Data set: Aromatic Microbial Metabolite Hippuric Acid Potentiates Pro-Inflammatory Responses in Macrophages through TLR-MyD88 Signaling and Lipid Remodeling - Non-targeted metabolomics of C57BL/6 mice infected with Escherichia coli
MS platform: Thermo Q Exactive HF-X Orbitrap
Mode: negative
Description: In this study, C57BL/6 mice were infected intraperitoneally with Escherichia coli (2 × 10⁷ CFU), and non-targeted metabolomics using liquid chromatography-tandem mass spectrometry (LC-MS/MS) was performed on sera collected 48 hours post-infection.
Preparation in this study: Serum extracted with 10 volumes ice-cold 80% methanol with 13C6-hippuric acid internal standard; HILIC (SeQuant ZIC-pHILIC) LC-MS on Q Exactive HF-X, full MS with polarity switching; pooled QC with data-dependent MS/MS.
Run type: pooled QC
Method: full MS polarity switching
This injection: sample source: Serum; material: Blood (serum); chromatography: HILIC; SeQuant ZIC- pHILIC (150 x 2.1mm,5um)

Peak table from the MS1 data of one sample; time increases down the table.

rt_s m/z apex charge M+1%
84 371.066 1.8e6 - -
84 357.014 1.3e6 - -
84 93.001 1.1e6 - -
84 298.047 1.0e6 - -
84 374.045 1.0e6 - -
84 507.031 8.8e5 - -
84 282.995 6.9e5 - -
84 431.033 6.5e5 - -
84 521.083 6.0e5 - -
84 270.171 4.5e5 - -
84 271.192 4.0e5 - -
84 74.991 2.6e5 - -
85 447.064 2.8e6 1 27
85 291.197 2.8e6 1 20
85 241.057 2.1e6 - -
85 221.082 1.1e6 - -
85 449.304 1.0e6 - -
85 179.091 7.2e5 - -
85 301.023 6.1e5 - -
85 196.025 4.4e5 - -
85 173.118 4.3e5 - -
85 437.257 3.7e5 - -
85 168.116 3.1e5 - -
85 280.743 3.0e5 - -
86 155.108 3.6e6 2 12
86 349.239 1.3e6 - -
86 419.294 1.1e6 - -
86 156.116 9.1e5 - -
86 375.042 8.8e5 - -
86 199.134 6.0e5 - -
86 894.588 5.3e5 1 65
86 167.108 5.2e5 - -
86 259.199 4.4e5 - -
86 474.286 3.0e5 - -
86 167.020 2.7e5 - -
86 256.425 2.6e5 - -
87 866.558 2.9e6 1 47
87 846.589 2.5e6 1 62
87 374.245 2.5e6 1 21
87 842.557 2.2e6 1 62
